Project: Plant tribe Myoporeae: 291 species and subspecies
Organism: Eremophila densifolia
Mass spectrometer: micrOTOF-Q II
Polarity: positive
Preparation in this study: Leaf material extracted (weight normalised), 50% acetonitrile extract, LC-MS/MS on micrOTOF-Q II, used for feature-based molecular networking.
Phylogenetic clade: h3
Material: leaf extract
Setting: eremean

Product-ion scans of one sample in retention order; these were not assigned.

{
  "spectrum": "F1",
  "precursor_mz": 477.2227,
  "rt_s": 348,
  "mz": [81.071,113.057,121.103,127.037,149.096,150.100,163.039,167.107,168.109,293.140,311.149,312.154,325.093,329.161],
  "relInt": [9.3,5.5,8.0,5.4,100.0,13.5,38.0,38.6,4.9,16.1,37.3,8.9,7.6,18.7]
}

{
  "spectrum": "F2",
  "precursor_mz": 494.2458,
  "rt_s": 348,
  "mz": [81.069,109.047,111.040,113.056,145.048,149.097,150.098,167.106,265.137,293.149,311.148,312.153,329.158,330.170],
  "relInt": [15.5,5.6,5.0,6.2,6.3,100.0,14.8,49.7,5.3,20.1,78.4,21.1,52.1,7.0]
}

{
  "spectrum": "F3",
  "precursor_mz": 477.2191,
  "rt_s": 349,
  "mz": [81.071,97.030,111.043,121.102,149.096,150.100,163.040,167.107,168.115,293.141,311.149,312.152,325.092,329.156],
  "relInt": [9.1,3.1,4.1,8.7,100.0,10.0,35.3,40.2,3.9,11.8,53.0,9.8,8.0,21.7]
}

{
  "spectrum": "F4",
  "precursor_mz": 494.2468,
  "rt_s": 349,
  "mz": [81.069,93.070,97.027,113.058,121.101,149.095,150.100,167.107,168.109,293.140,311.148,312.149,329.158,330.166],
  "relInt": [21.1,8.8,6.9,9.1,16.9,100.0,7.0,50.9,6.5,15.7,88.7,23.6,39.2,6.7]
}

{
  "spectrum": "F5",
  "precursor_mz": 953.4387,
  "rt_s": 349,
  "mz": [311.148,312.149,325.096,326.127,329.152,329.210,423.194,441.227,459.223,460.220,477.246,478.223,478.289,611.150],
  "relInt": [73.8,15.5,8.7,6.6,17.4,7.9,7.8,5.7,100.0,29.9,17.2,9.7,9.3,5.9]
}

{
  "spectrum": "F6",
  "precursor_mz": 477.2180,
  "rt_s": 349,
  "mz": [81.070,93.070,113.060,149.096,150.099,163.037,167.107,168.107,293.136,311.148,312.150,325.091,329.159,330.156],
  "relInt": [7.1,4.4,5.5,100.0,10.9,33.3,47.7,6.4,14.0,57.4,8.7,5.6,18.6,5.1]
}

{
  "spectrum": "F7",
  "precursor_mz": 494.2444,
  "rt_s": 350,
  "mz": [81.072,113.058,145.045,149.096,150.102,167.106,168.111,293.135,294.149,311.146,312.148,313.182,329.162,330.150],
  "relInt": [9.2,7.2,5.0,100.0,5.5,51.5,5.1,13.7,5.4,90.7,28.9,5.4,26.7,6.8]
}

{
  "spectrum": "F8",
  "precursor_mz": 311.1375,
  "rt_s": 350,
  "mz": [69.033,79.054,81.033,83.054,85.030,93.069,94.077,99.043,105.073,111.044,121.101,149.096,150.096,167.107],
  "relInt": [16.5,20.8,16.7,6.9,14.1,47.9,6.7,7.6,7.2,10.8,40.0,100.0,14.8,27.1]
}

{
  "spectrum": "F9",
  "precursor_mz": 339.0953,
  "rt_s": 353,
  "mz": [69.032,81.034,85.028,109.025,117.029,128.068,145.029,148.108,149.065,177.055,177.121,178.058,229.144],
  "relInt": [3.9,6.6,4.6,10.3,5.0,5.1,21.6,7.1,3.6,100.0,4.9,7.8,3.8]
}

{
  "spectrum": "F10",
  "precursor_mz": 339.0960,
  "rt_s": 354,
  "mz": [69.032,81.033,85.029,117.036,137.057,145.032,146.050,148.106,149.059,177.055,178.061,179.062],
  "relInt": [5.5,5.0,3.7,5.5,3.8,29.0,2.6,4.0,3.8,100.0,13.7,2.9]
}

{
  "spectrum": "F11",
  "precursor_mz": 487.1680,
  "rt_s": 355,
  "mz": [117.035,131.071,145.030,177.055,178.058,179.061,195.070,321.096,322.096,339.104,340.115],
  "relInt": [1.2,1.3,4.6,100.0,11.5,1.2,1.4,6.8,1.3,13.3,3.4]
}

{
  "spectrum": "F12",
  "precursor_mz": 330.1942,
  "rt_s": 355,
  "mz": [69.032,81.069,87.046,95.085,121.097,147.108,148.112,149.094,244.169,245.170],
  "relInt": [18.9,22.8,19.2,24.8,20.2,24.5,100.0,28.8,83.5,26.8]
}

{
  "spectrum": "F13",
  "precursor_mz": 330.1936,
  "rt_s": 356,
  "mz": [87.043,93.071,95.084,121.109,148.112,149.095,225.124,244.167],
  "relInt": [22.7,15.7,45.0,23.3,85.5,22.7,19.6,100.0]
}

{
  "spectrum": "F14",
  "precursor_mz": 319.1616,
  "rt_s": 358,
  "mz": [67.053,69.034,81.071,85.029,93.073,95.084,99.042,109.099,110.105,137.096,138.099,155.106,156.109,177.054],
  "relInt": [11.0,13.8,12.1,14.4,6.3,43.2,15.0,100.0,11.4,45.9,15.5,93.0,20.3,8.6]
}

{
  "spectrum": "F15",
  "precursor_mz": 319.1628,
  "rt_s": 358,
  "mz": [67.054,69.034,81.033,83.047,85.027,95.085,99.044,109.101,110.103,137.096,138.100,155.107,156.112,273.028],
  "relInt": [12.4,19.4,5.6,11.5,16.5,41.9,5.3,100.0,19.4,36.9,5.3,71.8,8.5,5.8]
}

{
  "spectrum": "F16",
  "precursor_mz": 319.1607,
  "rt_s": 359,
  "mz": [69.035,83.049,85.026,95.085,99.043,109.101,110.106,111.042,129.059,137.096,145.024,147.070,155.107,156.111],
  "relInt": [13.9,12.1,8.6,32.1,11.1,100.0,10.3,5.8,5.3,46.4,5.8,5.5,66.4,11.1]
}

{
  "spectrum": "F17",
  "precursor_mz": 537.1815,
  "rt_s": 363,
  "mz": [81.033,85.029,137.058,151.036,157.063,189.088,203.071,205.087,206.084,233.079,327.124,339.127,357.138,375.151],
  "relInt": [32.8,11.0,37.0,76.7,12.0,21.2,17.9,100.0,18.4,25.2,13.9,21.5,30.4,15.5]
}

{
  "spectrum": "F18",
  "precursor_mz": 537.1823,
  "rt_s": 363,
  "mz": [81.033,85.027,137.062,151.039,189.052,189.093,191.071,205.088,206.088,221.079,233.083,339.123,357.128,358.141],
  "relInt": [26.9,11.7,36.6,60.3,11.5,17.8,11.7,100.0,16.8,13.4,34.8,14.3,37.6,13.5]
}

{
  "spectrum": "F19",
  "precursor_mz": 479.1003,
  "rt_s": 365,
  "mz": [127.041,149.096,163.041,167.106,169.125,177.060,181.055,311.142,317.065,317.194,318.068,318.180,325.096,326.105],
  "relInt": [1.9,5.3,25.0,3.7,1.7,1.9,2.5,2.2,100.0,1.9,18.5,1.9,6.7,2.8]
}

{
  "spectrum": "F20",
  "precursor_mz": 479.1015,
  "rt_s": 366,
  "mz": [149.096,163.041,164.041,167.104,181.057,291.276,293.154,311.150,317.064,318.069,318.178,319.075,325.095,329.155],
  "relInt": [4.0,20.1,1.8,5.0,2.2,1.4,2.0,2.7,100.0,20.4,2.2,2.9,8.9,2.7]
}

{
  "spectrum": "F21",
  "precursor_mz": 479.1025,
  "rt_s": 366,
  "mz": [147.040,149.096,163.042,164.044,167.106,293.139,302.057,311.152,317.066,317.222,318.068,319.073,325.088,329.169],
  "relInt": [1.4,2.8,13.6,2.8,2.1,1.7,1.5,1.3,100.0,1.4,18.7,1.8,3.1,1.9]
}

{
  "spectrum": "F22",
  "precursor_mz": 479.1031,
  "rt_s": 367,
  "mz": [127.032,145.047,149.096,163.039,164.041,167.117,302.037,311.159,317.064,317.205,318.068,319.070,325.109,329.215],
  "relInt": [1.3,1.1,3.6,14.5,1.4,1.9,1.0,1.2,100.0,1.3,18.9,2.9,1.9,1.1]
}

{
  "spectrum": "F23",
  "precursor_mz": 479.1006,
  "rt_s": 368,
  "mz": [147.045,149.096,163.039,164.044,167.098,302.034,317.064,318.067,319.073,325.100,329.143],
  "relInt": [1.8,1.2,10.6,2.1,1.9,1.0,100.0,16.6,3.7,1.8,1.3]
}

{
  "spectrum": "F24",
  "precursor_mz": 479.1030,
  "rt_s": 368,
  "mz": [147.040,149.101,163.039,164.054,169.119,181.049,302.037,317.066,317.179,318.068,319.072,325.091],
  "relInt": [1.4,2.3,12.5,1.1,1.2,1.1,1.1,100.0,1.8,16.1,2.4,2.5]
}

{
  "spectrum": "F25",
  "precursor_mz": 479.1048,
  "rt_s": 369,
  "mz": [97.024,135.039,146.022,147.044,147.094,149.097,163.041,164.044,307.139,311.143,317.065,318.068,319.075,325.087],
  "relInt": [1.3,1.1,1.1,1.2,1.2,1.3,13.8,1.8,1.4,1.8,100.0,19.1,1.7,4.2]
}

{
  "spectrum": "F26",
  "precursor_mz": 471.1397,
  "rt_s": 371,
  "mz": [71.050,85.028,103.039,129.055,145.030,163.039,164.042,177.056,177.160,178.058,189.136,207.138,274.136,321.100],
  "relInt": [12.2,7.6,4.1,6.8,4.7,100.0,8.3,37.5,4.7,5.6,4.9,6.0,4.5,5.8]
}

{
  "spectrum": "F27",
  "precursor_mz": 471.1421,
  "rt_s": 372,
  "mz": [71.050,85.030,109.028,129.060,131.068,145.028,163.040,164.042,177.054,255.074,307.075,317.104,325.099,339.104],
  "relInt": [9.6,21.6,7.2,9.3,4.9,9.6,100.0,18.5,36.4,6.1,5.3,4.8,4.9,5.2]
}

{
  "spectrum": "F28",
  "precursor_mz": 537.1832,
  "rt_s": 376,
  "mz": [127.036,137.059,151.040,157.062,189.091,203.068,205.084,221.079,233.080,307.103,327.128,339.124,357.135,375.145],
  "relInt": [15.0,100.0,82.5,15.6,60.9,28.4,39.1,37.5,41.2,15.6,34.8,37.8,74.5,46.4]
}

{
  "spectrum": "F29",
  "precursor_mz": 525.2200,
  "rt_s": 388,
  "mz": [93.069,147.041,149.096,150.098,167.104,197.079,293.141,311.149,312.154,323.177,341.123],
  "relInt": [5.0,5.6,100.0,12.7,23.3,6.9,25.7,40.7,9.9,4.6,5.5]
}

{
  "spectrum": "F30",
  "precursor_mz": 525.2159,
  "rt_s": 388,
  "mz": [93.069,97.025,147.077,149.096,150.102,166.092,167.108,179.071,197.084,198.073,293.138,294.144,311.146,312.168],
  "relInt": [7.2,10.4,7.5,100.0,17.5,6.4,16.9,13.3,20.8,6.5,20.1,10.4,44.2,7.2]
}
